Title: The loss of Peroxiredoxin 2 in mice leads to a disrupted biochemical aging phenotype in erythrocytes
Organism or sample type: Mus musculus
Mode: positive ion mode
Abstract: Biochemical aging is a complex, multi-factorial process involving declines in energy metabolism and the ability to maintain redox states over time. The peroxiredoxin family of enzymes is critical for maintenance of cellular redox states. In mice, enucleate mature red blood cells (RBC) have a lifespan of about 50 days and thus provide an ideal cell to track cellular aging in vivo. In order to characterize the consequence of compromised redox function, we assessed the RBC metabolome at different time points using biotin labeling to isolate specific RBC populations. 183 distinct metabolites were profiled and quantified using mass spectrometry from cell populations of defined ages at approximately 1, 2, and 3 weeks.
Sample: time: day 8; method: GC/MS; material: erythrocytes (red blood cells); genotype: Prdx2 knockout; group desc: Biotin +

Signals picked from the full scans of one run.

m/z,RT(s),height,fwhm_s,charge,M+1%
349.8,883,1.2e5,2,-,-
363.0,883,1.2e5,2,-,-
288.3,883,1.1e5,2,-,-
317.4,883,1.0e5,2,-,-
363.6,883,1.0e5,2,-,-
455.3,883,9.4e4,2,-,-
401.1,883,8.9e4,2,-,-
336.2,883,8.7e4,2,-,-
364.7,883,8.6e4,2,-,-
291.4,883,8.5e4,1,-,-
268.1,883,8.0e4,3,-,-
321.5,883,7.7e4,3,-,-
252.0,883,7.5e4,2,-,-
426.3,883,6.2e4,2,-,-
324.4,883,2.7e5,1,-,-
240.9,883,2.6e5,1,-,-
365.8,883,2.5e5,1,-,-
253.2,883,2.4e5,2,-,-
170.2,883,2.4e5,1,-,-
184.2,883,2.4e5,1,-,-
254.2,883,2.4e5,1,-,-
299.3,883,2.4e5,1,-,-
243.3,883,2.3e5,1,-,-
287.4,883,2.3e5,2,-,-
284.3,883,2.2e5,2,-,-
226.4,883,2.2e5,2,-,-
242.4,883,2.1e5,2,-,-
65.1,883,1.9e5,1,-,-
89.9,883,1.9e5,2,-,-
239.1,883,1.9e5,1,-,-
225.3,883,1.8e5,1,-,-
457.5,883,1.8e5,2,-,-
430.2,883,1.8e5,2,1,36
303.3,883,1.7e5,2,1,22
289.3,883,1.7e5,2,-,-
251.2,883,1.7e5,1,-,-
364.2,883,1.7e5,1,-,-
323.6,883,1.6e5,1,-,-
442.0,883,1.6e5,2,-,-
271.3,883,1.6e5,2,-,-
